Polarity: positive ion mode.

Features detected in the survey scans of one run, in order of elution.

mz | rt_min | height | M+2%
580.282 | 11.35 | 3.2e1 | -
111.982 | 11.35 | 1.5e1 | -
153.986 | 11.35 | 1.1e1 | -
243.887 | 11.35 | 1.0e1 | -
223.988 | 11.35 | 9.1e0 | -
497.313 | 11.37 | 4.8e1 | -
571.249 | 11.37 | 1.2e1 | -
261.223 | 11.38 | 3.6e1 | -
182.974 | 11.38 | 2.9e1 | -
569.242 | 11.38 | 1.4e1 | -
635.204 | 11.39 | 3.2e1 | -
354.280 | 11.39 | 3.2e1 | -
241.890 | 11.39 | 1.4e1 | -
112.958 | 11.39 | 1.1e1 | -
368.149 | 11.39 | 9.1e0 | -
538.312 | 11.40 | 3.3e1 | -
337.274 | 11.40 | 2.3e1 | -
263.235 | 11.40 | 1.0e1 | -
333.242 | 11.41 | 4.3e1 | -
470.239 | 11.41 | 1.3e1 | -
511.269 | 11.41 | 1.3e1 | -
111.982 | 11.42 | 1.7e1 | -
186.962 | 11.42 | 3.1e1 | -
171.994 | 11.42 | 1.1e1 | -
523.289 | 11.43 | 3.6e1 | -
702.365 | 11.43 | 1.1e1 | -
336.262 | 11.44 | 2.3e1 | -
505.246 | 11.44 | 1.4e1 | -
701.382 | 11.45 | 2.3e1 | -
507.274 | 11.46 | 2.8e1 | -
563.198 | 11.46 | 1.1e1 | -
460.279 | 11.47 | 2.5e1 | -
500.268 | 11.47 | 2.0e1 | -
488.247 | 11.48 | 2.8e1 | -
529.249 | 11.48 | 3.1e1 | -
128.956 | 11.48 | 2.2e1 | -
560.187 | 11.48 | 1.4e1 | -
138.984 | 11.49 | 1.1e1 | -
410.196 | 11.49 | 8.7e0 | -
527.249 | 11.51 | 3.7e1 | -
579.285 | 11.53 | 4.9e1 | -
141.961 | 11.53 | 4.5e1 | -
471.156 | 11.53 | 2.0e1 | -
534.217 | 11.53 | 9.1e0 | -
392.185 | 11.53 | 9.1e0 | -
143.961 | 11.53 | 2.3e1 | -
165.987 | 11.53 | 1.5e1 | -
563.176 | 11.53 | 1.3e1 | -
469.236 | 11.54 | 4.5e1 | -
542.320 | 11.55 | 4.8e1 | -
412.212 | 11.55 | 2.6e1 | -
635.198 | 11.55 | 1.9e1 | -
158.006 | 11.55 | 1.0e1 | -
507.271 | 11.56 | 3.0e1 | -
288.634 | 11.56 | 1.6e1 | -
558.166 | 11.56 | 1.2e1 | -
113.017 | 11.57 | 1.7e1 | -
117.964 | 11.57 | 1.0e1 | -
130.969 | 11.58 | 2.6e1 | -
287.634 | 11.58 | 1.9e1 | -
452.239 | 11.59 | 4.2e1 | -
633.212 | 11.59 | 2.3e1 | -
546.296 | 11.59 | 1.4e1 | -
532.356 | 11.59 | 3.4e1 | -
533.367 | 11.59 | 1.2e1 | -
619.273 | 11.60 | 2.3e1 | -
632.191 | 11.61 | 1.4e1 | -
141.964 | 11.62 | 4.4e1 | -
172.000 | 11.62 | 1.0e1 | -
112.518 | 11.63 | 1.8e1 | -
543.265 | 11.63 | 1.2e1 | -
139.022 | 11.63 | 9.1e0 | -
568.236 | 11.64 | 3.2e1 | -
569.249 | 11.64 | 2.6e1 | -
497.307 | 11.64 | 2.5e1 | -
154.986 | 11.64 | 2.5e1 | -
635.211 | 11.64 | 2.4e1 | -
311.033 | 11.64 | 1.6e1 | -
571.249 | 11.64 | 1.3e1 | -
532.345 | 11.64 | 3.5e1 | -
130.967 | 11.64 | 2.1e1 | -
407.185 | 11.64 | 1.4e1 | -
223.993 | 11.64 | 1.4e1 | -
286.117 | 11.64 | 1.1e1 | -
570.240 | 11.64 | 9.1e0 | -
601.277 | 11.65 | 1.3e1 | -
338.280 | 11.66 | 1.6e1 | -
597.305 | 11.67 | 3.3e1 | -
117.963 | 11.67 | 1.2e1 | -
580.283 | 11.68 | 1.8e1 | -
128.953 | 11.70 | 3.2e1 | -
111.987 | 11.70 | 1.1e1 | -
100.013 | 11.70 | 1.2e1 | -
243.890 | 11.73 | 9.1e0 | -
110.018 | 11.74 | 3.8e1 | -
140.998 | 11.74 | 1.7e1 | -
137.969 | 11.74 | 1.2e1 | -
171.990 | 11.74 | 1.0e1 | -
113.013 | 11.75 | 2.2e1 | -
478.293 | 11.75 | 1.0e1 | -
